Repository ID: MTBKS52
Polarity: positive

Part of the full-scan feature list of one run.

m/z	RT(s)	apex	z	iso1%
130.969	4	2.9e1	-	-
186.958	7	2.4e1	-	-
158.967	9	4.7e1	-	-
185.992	10	1.7e1	-	-
143.962	13	2.3e1	-	-
117.935	13	1.8e1	-	-
155.008	13	2.4e1	-	-
158.964	16	5.3e1	-	-
135.952	16	1.6e1	-	-
186.967	19	1.9e1	-	-
130.971	21	2.3e1	-	-
117.938	22	1.5e1	-	-
118.950	23	1.4e1	-	-
128.955	24	2.1e1	-	-
113.966	27	4.6e1	-	-
143.962	29	2.1e1	-	-
158.964	30	5.0e1	1	18
186.963	30	2.3e1	-	-
117.942	31	1.6e1	-	-
102.093	31	2.3e1	-	-
185.992	33	1.3e1	-	-
128.957	34	2.5e1	-	-
158.966	35	5.5e1	-	-
128.952	36	2.4e1	-	-
143.966	37	1.8e1	-	-
113.967	39	4.5e1	-	-
146.164	41	3.3e1	-	-
784.837	42	4.4e1	-	-
728.855	42	4.1e1	-	-
983.815	42	2.8e1	1	86
584.892	43	6.2e1	-	-
497.907	43	5.7e1	-	-
123.044	43	5.5e1	-	-
727.855	43	5.3e1	-	-
443.880	43	5.3e1	-	-
442.885	43	5.1e1	-	-
481.854	43	4.7e1	-	-
703.798	43	4.7e1	-	-
785.821	43	4.3e1	-	-
682.835	43	3.9e1	-	-
725.868	43	3.6e1	-	-
867.844	43	3.3e1	-	-
841.845	43	3.2e1	-	-
110.681	43	3.2e1	-	-
475.788	43	3.0e1	-	-
873.802	43	2.9e1	-	-
189.100	43	2.9e1	-	-
115.992	43	2.8e1	-	-
787.811	43	2.3e1	-	-
678.840	43	2.3e1	-	-
941.811	43	2.2e1	2	64
897.811	43	2.1e1	-	-
329.899	43	2.0e1	-	-
328.905	43	1.9e1	-	-
927.338	43	1.7e1	-	-
101.027	43	1.2e1	-	-
702.800	43	6.2e1	-	-
452.905	43	6.1e1	-	-
100.027	43	5.9e1	-	-
273.980	43	5.8e1	-	-
215.917	43	4.9e1	-	-
583.902	43	4.9e1	-	-
582.896	43	4.4e1	-	-
757.847	43	4.1e1	-	-
786.832	43	3.8e1	-	-
327.901	43	3.8e1	-	-
698.875	43	3.5e1	-	-
758.824	43	3.3e1	-	-
185.965	43	3.2e1	-	-
110.264	43	2.8e1	-	-
654.843	43	1.9e1	-	-
540.871	43	1.8e1	-	-
267.936	43	1.7e1	-	-
110.544	43	1.7e1	-	-
902.784	43	1.6e1	-	-
1186.738	43	1.5e1	-	-
130.042	44	6.7e1	-	-
529.875	44	5.7e1	-	-
147.052	44	5.7e1	-	-
172.067	44	2.4e1	-	-
599.851	44	1.8e1	-	-
131.041	44	5.9e1	-	-
149.955	44	3.0e1	-	-
470.905	44	2.3e1	-	-
232.928	44	2.0e1	-	-
448.763	50	3.6e1	-	-
322.967	51	3.4e1	-	-
120.068	51	6.2e1	-	-
177.065	52	5.8e1	-	-
255.108	55	4.6e1	-	-
462.195	55	5.9e1	-	-
1189.429	55	4.7e1	-	-
427.102	55	4.5e1	-	-
514.136	56	6.8e1	-	-
666.179	56	6.0e1	-	-
115.042	56	5.4e1	-	-
189.045	56	5.4e1	-	-
835.768	56	4.7e1	-	-
305.143	56	4.0e1	-	-
187.113	56	2.9e1	-	-
558.089	56	2.2e1	-	-
106.054	56	1.7e1	-	-
414.044	56	1.7e1	-	-
322.090	56	6.5e1	-	-
673.178	56	5.4e1	-	-
382.876	56	4.4e1	-	-
381.552	56	3.8e1	-	-
1201.242	57	6.1e1	-	-
185.010	57	5.3e1	-	-
1543.366	57	4.6e1	-	-
276.003	57	2.4e1	-	-
837.136	58	4.1e1	-	-
836.141	58	3.9e1	-	-
278.046	58	2.9e1	-	-
386.036	58	2.1e1	-	-
1240.233	59	1.4e1	-	-
227.022	59	5.4e1	-	-
805.173	59	2.6e1	-	-
125.023	59	2.5e1	-	-
174.892	59	1.9e1	-	-
499.129	60	2.7e1	-	-
740.159	61	1.9e1	-	-
475.193	61	1.4e1	-	-
102.097	61	1.3e1	-	-
861.125	61	2.6e1	-	-
874.081	61	2.3e1	-	-
149.067	61	1.7e1	-	-
102.059	62	1.8e1	-	-
275.995	62	4.2e1	-	-
120.069	62	1.7e1	-	-
514.126	62	1.6e1	-	-
807.193	62	1.5e1	-	-
396.038	63	4.8e1	-	-
738.169	63	4.7e1	-	-
276.003	63	3.6e1	-	-
325.123	63	3.1e1	-	-
836.130	63	3.0e1	-	-
495.024	63	3.0e1	-	-
314.101	63	1.5e1	-	-
591.990	63	1.2e1	-	-
531.077	64	1.9e1	-	-
433.026	64	1.6e1	-	-
157.018	66	3.3e1	-	-
440.035	66	1.5e1	-	-
115.039	66	2.7e1	-	-
230.993	67	4.4e1	-	-
205.950	67	2.0e1	-	-
134.044	67	2.2e1	-	-
291.037	69	1.4e1	-	-
230.996	69	4.1e1	-	-
393.990	69	2.9e1	-	-
490.183	70	1.7e1	-	-
139.044	70	1.4e1	-	-
368.011	70	1.4e1	-	-
123.048	71	3.6e1	-	-
139.009	71	2.2e1	-	-
143.038	71	2.8e1	-	-
150.061	71	2.7e1	-	-
245.002	72	1.6e1	-	-
543.130	72	3.3e1	-	-
589.083	72	1.7e1	-	-
588.064	72	1.4e1	-	-
363.004	73	3.0e1	-	-
138.058	73	1.6e1	-	-
325.046	73	4.9e1	-	-
147.078	73	4.1e1	-	-
133.059	73	1.5e1	-	-
247.049	74	3.6e1	-	-
215.023	74	2.0e1	-	-
453.002	74	1.8e1	-	-
397.046	74	1.4e1	-	-
158.963	75	1.3e1	-	-
397.039	76	1.3e1	-	-
131.042	76	1.4e1	-	-
148.064	77	4.6e1	-	-
264.028	77	2.5e1	-	-
157.016	77	5.0e1	-	-
231.001	77	3.3e1	-	-
127.043	78	2.3e1	-	-
101.026	78	2.0e1	-	-
141.966	78	3.4e1	-	-
145.050	78	1.4e1	-	-
152.058	79	5.8e1	-	-
544.063	79	1.5e1	-	-
136.063	79	5.8e1	-	-
189.042	79	5.2e1	-	-
115.042	79	4.1e1	-	-
246.147	79	1.8e1	-	-
124.042	80	5.8e1	-	-
437.991	80	1.8e1	-	-
451.053	81	5.0e1	-	-
111.012	81	2.1e1	-	-
141.962	81	2.5e1	-	-
261.058	81	2.5e1	-	-
143.966	81	1.3e1	-	-
123.046	83	4.8e1	-	-
104.056	84	5.7e1	-	-
435.004	84	1.8e1	-	-
123.051	84	6.4e1	-	-
134.042	84	1.9e1	-	-
130.048	86	2.7e1	-	-
175.030	86	2.4e1	-	-
431.963	86	1.8e1	-	-
127.041	86	1.3e1	-	-
436.978	86	1.3e1	-	-
601.073	86	1.3e1	-	-
544.076	87	1.4e1	-	-
392.979	88	1.5e1	-	-
189.039	88	2.8e1	-	-
365.120	88	1.6e1	-	-
244.998	89	2.9e1	-	-
485.041	89	1.8e1	-	-
445.968	89	1.5e1	-	-
405.992	89	5.0e1	-	-
227.021	89	5.0e1	-	-
440.003	89	4.9e1	-	-
461.979	89	3.6e1	-	-
421.035	89	3.3e1	-	-
446.999	89	1.7e1	-	-
440.995	90	6.8e1	-	-
148.061	90	3.6e1	-	-
338.186	90	3.3e1	-	-
104.107	90	2.9e1	-	-
247.129	90	2.6e1	-	-
335.953	90	2.5e1	-	-
175.028	91	5.6e1	-	-
147.033	91	5.0e1	-	-
201.963	91	2.4e1	-	-
193.038	91	2.2e1	-	-
277.037	91	4.6e1	-	-
189.133	91	3.0e1	-	-
435.985	91	1.8e1	-	-
589.079	91	1.7e1	-	-
673.185	92	6.8e1	1	24
406.154	92	3.8e1	-	-
263.963	92	2.8e1	-	-
150.080	92	1.6e1	-	-
102.093	92	1.6e1	-	-
229.159	93	6.6e1	-	-
381.086	93	5.2e1	-	-
188.096	94	1.8e1	-	-
143.038	95	1.8e1	-	-
130.052	95	5.3e1	-	-
148.063	95	2.2e1	-	-
153.041	96	1.6e1	-	-
166.072	96	4.3e1	-	-
113.968	96	2.8e1	-	-
256.132	96	2.5e1	-	-
113.965	97	2.9e1	-	-
170.087	97	1.8e1	-	-
337.092	97	2.6e1	-	-
277.033	98	2.1e1	-	-
130.973	98	1.4e1	-	-
170.084	99	2.6e1	-	-
276.004	101	1.4e1	-	-
141.962	102	6.7e1	-	-
121.064	104	2.5e1	-	-
381.090	104	1.7e1	-	-
124.048	106	3.2e1	-	-
348.068	106	2.5e1	-	-
276.002	106	1.4e1	-	-
129.021	106	1.3e1	-	-
121.071	107	1.7e1	-	-
524.192	107	2.0e1	-	-
104.108	107	1.3e1	-	-
515.144	108	2.4e1	-	-
556.131	108	2.0e1	-	-
278.577	109	2.7e1	-	-
148.064	109	2.0e1	-	-
331.071	109	2.0e1	-	-
568.149	109	1.4e1	-	-
697.092	109	1.8e1	-	-
337.089	109	1.5e1	-	-
104.114	109	1.3e1	-	-
102.090	110	2.0e1	-	-
594.161	110	1.9e1	-	-
310.149	110	2.2e1	-	-
102.027	111	1.5e1	-	-
119.050	112	4.0e1	-	-
451.054	112	1.6e1	-	-
666.081	112	5.1e1	-	-
275.567	112	2.5e1	-	-
409.001	112	2.3e1	-	-
152.060	113	5.5e1	-	-
347.055	113	2.9e1	-	-
409.091	113	2.0e1	-	-
241.162	113	6.1e1	-	-
538.128	113	3.4e1	-	-
308.583	113	1.6e1	-	-
616.180	113	1.4e1	-	-
213.123	114	1.8e1	-	-
360.013	114	1.3e1	-	-
241.158	114	6.5e1	-	-
189.125	114	3.2e1	-	-
170.046	115	6.4e1	-	-
130.968	115	1.9e1	-	-
169.019	115	3.0e1	-	-
188.061	115	2.0e1	-	-
158.961	116	2.5e1	-	-
544.195	116	1.6e1	-	-
462.255	117	2.9e1	-	-
260.163	118	5.8e1	1	14
247.131	118	4.4e1	-	-
121.068	118	2.6e1	-	-
143.957	118	1.3e1	-	-
141.959	119	4.8e1	-	-
102.091	120	1.3e1	-	-
780.316	121	5.6e1	-	-
116.071	121	3.5e1	-	-
258.146	122	3.4e1	-	-
447.210	122	1.7e1	-	-
128.955	124	2.2e1	-	-
143.125	124	1.3e1	-	-
130.967	125	2.6e1	-	-
261.149	125	6.3e1	-	-
113.968	126	4.1e1	-	-
422.113	129	1.7e1	-	-
143.038	129	1.8e1	-	-
141.962	130	6.4e1	-	-
478.120	130	4.7e1	-	-
130.971	130	2.4e1	-	-
155.005	130	2.1e1	-	-
158.965	131	5.0e1	-	-
299.084	133	1.6e1	-	-
269.125	133	2.8e1	-	-
114.974	133	1.3e1	-	-
323.070	135	2.2e1	-	-
335.133	136	3.8e1	-	-
102.092	136	1.8e1	-	-
166.087	137	1.7e1	-	-
140.052	138	1.8e1	-	-
388.228	139	3.7e1	-	-
286.147	140	4.1e1	-	-
347.122	140	1.5e1	-	-
102.090	140	1.4e1	-	-
283.135	140	6.8e1	-	-
139.041	141	1.9e1	-	-
374.118	142	5.0e1	-	-
179.054	142	4.4e1	-	-
114.970	143	1.8e1	-	-
158.008	144	1.8e1	-	-
130.965	144	2.5e1	-	-
111.022	144	1.4e1	-	-
141.963	145	6.1e1	-	-
328.204	145	4.5e1	-	-
321.106	145	4.3e1	-	-
376.173	145	2.2e1	-	-
215.141	145	3.1e1	-	-
113.965	146	5.1e1	-	-
158.965	146	4.9e1	-	-
169.053	146	4.4e1	-	-
102.095	147	1.4e1	-	-
128.953	148	3.1e1	-	-
130.972	148	3.0e1	-	-
443.176	148	2.4e1	-	-
116.071	150	1.9e1	-	-
113.968	150	4.8e1	-	-
186.968	150	1.7e1	-	-
103.054	152	4.6e1	-	-
534.210	152	2.9e1	-	-
107.051	152	2.3e1	-	-
452.175	153	3.2e1	-	-
338.105	153	2.8e1	-	-
137.063	154	5.1e1	-	-
311.126	155	4.9e1	-	-
219.137	155	2.8e1	-	-
344.086	155	3.8e1	-	-
288.193	155	1.7e1	-	-
155.007	156	2.4e1	-	-
158.001	156	1.6e1	-	-
137.025	158	1.8e1	-	-
370.003	158	4.9e1	-	-
308.098	158	3.9e1	-	-
385.112	158	3.0e1	-	-
169.054	158	1.9e1	-	-
111.022	158	1.8e1	-	-
228.136	158	1.7e1	-	-
157.136	158	1.6e1	-	-
261.053	159	3.4e1	-	-
382.177	159	4.7e1	-	-
102.092	159	2.1e1	-	-
158.007	161	1.5e1	-	-
422.172	161	4.3e1	-	-
158.967	162	5.3e1	-	-
184.099	162	1.5e1	-	-
130.968	163	3.0e1	-	-
304.193	163	2.2e1	-	-
132.103	163	1.5e1	-	-
286.183	163	1.9e1	-	-
279.139	164	5.8e1	-	-
157.137	166	1.5e1	-	-
516.237	166	4.4e1	-	-
158.088	166	1.3e1	-	-
158.964	167	5.9e1	-	-
447.247	167	1.6e1	-	-
128.953	168	3.6e1	-	-
132.103	171	3.6e1	-	-
599.189	171	1.4e1	-	-
189.128	172	5.6e1	-	-
113.967	172	4.9e1	-	-
